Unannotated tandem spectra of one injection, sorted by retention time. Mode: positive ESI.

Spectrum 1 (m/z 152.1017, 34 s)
msms <- data.frame(Mz = c(89.0605, 90.0658, 110.0381, 116.9814, 128.0173, 133.0872, 145.0252),
  rel_int = c(100.0, 4.8, 6.8, 5.6, 10.9, 24.4, 6.0))

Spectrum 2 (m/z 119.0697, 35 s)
msms <- data.frame(Mz = c(105.0246),
  rel_int = c(100.0))

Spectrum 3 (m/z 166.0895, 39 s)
msms <- data.frame(Mz = c(84.9582, 120.0468, 120.0816, 120.9806, 124.0451, 131.0515, 148.0757, 149.0585, 151.0506, 152.9543, 164.0927, 166.0861),
  rel_int = c(5.2, 5.0, 100.0, 3.7, 3.8, 16.0, 3.2, 8.8, 3.2, 3.3, 4.2, 24.5))

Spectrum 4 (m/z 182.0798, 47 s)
msms <- data.frame(Mz = c(84.9599, 86.0977, 97.9667, 113.9667, 115.9760, 119.0516, 131.9749, 134.0212, 136.9305, 136.9540, 138.0899, 141.9588, 145.0651, 152.9535, 157.9739, 158.9748, 159.0898, 159.9652, 163.0166, 164.0748, 165.0008, 182.0790),
  rel_int = c(6.4, 6.0, 5.7, 4.0, 5.1, 5.7, 6.6, 9.1, 4.7, 6.0, 5.1, 14.3, 3.6, 5.1, 6.8, 8.9, 8.3, 12.5, 5.5, 6.2, 5.1, 100.0))

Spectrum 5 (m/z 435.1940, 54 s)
msms <- data.frame(Mz = c(127.0866, 159.0589, 169.0983, 201.0682, 211.1479, 218.0940, 220.1137, 240.1764, 257.1962, 289.1856, 301.1728, 306.1280, 323.1598, 347.1544, 350.2227, 374.1807, 375.1442, 392.1750, 416.1763, 417.1684, 418.1852, 435.1899),
  rel_int = c(31.7, 14.4, 34.8, 24.4, 7.5, 14.3, 12.9, 11.2, 16.5, 6.6, 8.5, 11.9, 21.6, 7.8, 8.8, 7.5, 11.5, 17.8, 16.3, 12.7, 8.3, 100.0))

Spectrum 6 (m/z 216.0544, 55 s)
msms <- data.frame(Mz = c(91.0538, 99.0784, 116.0704, 117.0725, 171.0299, 188.9259, 193.0040, 197.0851, 216.0560),
  rel_int = c(5.0, 4.8, 100.0, 12.7, 5.6, 5.6, 5.8, 8.2, 7.9))

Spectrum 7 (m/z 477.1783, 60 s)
msms <- data.frame(Mz = c(128.0036, 137.9868, 174.9895, 186.1275, 218.0671, 228.0576, 242.0925, 244.0237, 258.0625, 259.0768, 276.0102, 276.0769, 294.0864, 296.0874, 319.1524, 332.9773, 347.1138, 350.1343, 353.0417, 388.1423, 429.1471, 477.1763),
  rel_int = c(13.9, 7.2, 7.6, 8.1, 16.2, 13.0, 6.1, 5.8, 23.6, 6.7, 7.6, 54.4, 9.2, 5.6, 6.3, 6.5, 15.5, 5.6, 8.3, 5.6, 5.6, 100.0))

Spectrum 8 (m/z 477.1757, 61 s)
msms <- data.frame(Mz = c(128.0051, 146.0152, 155.0744, 155.9927, 167.1018, 189.1365, 191.0608, 197.1286, 218.0727, 228.0564, 236.0891, 240.0590, 242.0883, 255.1393, 258.0681, 261.1444, 267.0670, 276.0776, 294.0820, 340.0738, 396.2108, 477.1753),
  rel_int = c(21.6, 9.0, 5.4, 5.6, 5.8, 8.2, 6.2, 5.6, 6.0, 7.6, 12.0, 12.2, 9.8, 7.2, 12.0, 8.4, 5.6, 76.3, 12.4, 6.4, 5.8, 100.0))

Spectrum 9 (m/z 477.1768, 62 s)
msms <- data.frame(Mz = c(117.0518, 128.0047, 146.0153, 149.1196, 183.9893, 191.0593, 200.0598, 202.0001, 236.0823, 242.0981, 258.0695, 259.0697, 276.0744, 278.0839, 294.0893, 359.1389, 361.0874, 381.1038, 429.1481, 436.0121, 460.1827, 477.1763),
  rel_int = c(9.8, 30.5, 10.5, 6.8, 6.8, 9.3, 17.3, 25.1, 7.3, 10.5, 22.7, 20.0, 53.4, 9.3, 7.8, 7.6, 8.1, 7.3, 12.2, 7.3, 8.5, 100.0))

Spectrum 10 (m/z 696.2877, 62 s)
msms <- data.frame(Mz = c(210.0448, 226.0188, 232.0615, 242.0964, 258.0620, 261.0386, 274.0373, 276.0781, 277.0788, 294.0848, 302.9491, 347.1186, 413.0320, 459.1563, 461.3431, 477.1322, 477.1777, 478.1802, 479.1794, 488.1251, 499.1526, 622.0339),
  rel_int = c(9.6, 4.2, 5.4, 5.8, 8.8, 4.3, 4.9, 39.9, 6.8, 7.0, 4.7, 4.7, 4.4, 15.0, 5.1, 8.6, 100.0, 36.2, 9.5, 4.6, 4.9, 5.1))

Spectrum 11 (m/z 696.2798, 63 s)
msms <- data.frame(Mz = c(75.0933, 128.0035, 200.0606, 218.0695, 227.9301, 240.0553, 256.0177, 258.0652, 263.0525, 276.0785, 277.0770, 289.0141, 294.0772, 299.0946, 441.1560, 459.1534, 477.1769, 478.1768, 479.1888, 481.1951, 487.1107, 497.0009),
  rel_int = c(4.7, 8.4, 5.3, 8.4, 4.4, 4.5, 6.5, 45.0, 4.5, 44.8, 7.1, 5.2, 4.9, 4.2, 6.1, 6.3, 100.0, 41.9, 4.2, 7.1, 4.2, 4.2))

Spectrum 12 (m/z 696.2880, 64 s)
msms <- data.frame(Mz = c(127.9990, 199.0502, 200.0603, 201.0651, 219.0749, 236.0828, 258.0645, 276.0751, 294.0927, 306.0087, 347.1000, 477.1772, 478.1310, 478.1816, 479.1827, 481.1757, 538.0575),
  rel_int = c(4.8, 3.3, 10.1, 3.1, 3.9, 4.4, 9.8, 30.4, 8.1, 4.3, 3.7, 100.0, 4.3, 23.6, 14.1, 6.2, 4.5))

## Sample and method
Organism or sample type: Homo sapiens
Mass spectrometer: maXis impact HD
Sample: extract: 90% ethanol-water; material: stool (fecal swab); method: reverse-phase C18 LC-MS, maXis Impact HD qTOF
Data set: American Gut Phase 1 - Metabolomics
